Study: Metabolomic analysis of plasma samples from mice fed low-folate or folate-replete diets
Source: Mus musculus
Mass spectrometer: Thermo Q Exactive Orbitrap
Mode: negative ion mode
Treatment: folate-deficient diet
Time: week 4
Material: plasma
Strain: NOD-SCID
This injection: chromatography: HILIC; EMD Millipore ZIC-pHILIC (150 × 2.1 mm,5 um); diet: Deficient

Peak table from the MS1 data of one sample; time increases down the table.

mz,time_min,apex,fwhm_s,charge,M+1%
221.155,9.85,6.1e4,24,-,-
146.039,9.85,5.6e4,6,-,-
273.071,9.85,5.5e4,6,-,-
302.056,9.85,4.4e4,12,-,-
272.884,9.85,3.3e4,48,-,-
181.088,9.85,3.3e4,28,-,-
139.007,9.87,3.3e5,54,-,-
404.003,9.87,8.1e4,13,-,-
411.127,9.87,5.2e4,9,-,-
342.141,9.87,5.1e4,12,-,-
299.057,9.87,4.9e4,9,-,-
389.145,9.87,3.8e4,7,-,-
397.990,9.89,9.8e4,12,-,-
151.063,9.89,6.3e4,11,-,-
307.104,9.89,6.1e4,8,-,-
129.033,9.89,5.7e4,9,-,-
483.139,9.89,5.5e4,6,-,-
248.974,9.89,5.5e4,67,-,-
214.035,9.89,4.0e4,15,-,-
386.182,9.89,4.0e4,16,-,-
363.148,9.89,3.9e4,7,-,-
144.112,9.89,3.7e4,78,-,-
337.063,9.89,3.6e4,7,-,-
147.043,9.91,4.5e5,11,1,5
102.056,9.91,3.3e5,11,-,-
107.067,9.91,2.5e5,9,-,-
299.104,9.91,1.7e5,12,-,-
321.086,9.91,1.6e5,14,-,-
321.096,9.91,1.5e5,8,-,-
315.082,9.91,1.2e5,8,-,-
152.055,9.91,1.1e5,7,-,-
133.046,9.91,9.1e4,9,-,-
152.066,9.91,7.6e4,6,-,-
327.110,9.91,7.2e4,8,-,-
326.026,9.91,5.8e4,12,-,-
354.153,9.91,5.6e4,14,-,-
365.059,9.91,4.5e4,8,-,-
184.002,9.91,4.1e4,8,-,-
349.126,9.91,3.9e4,9,-,-
152.109,9.91,3.7e4,7,-,-
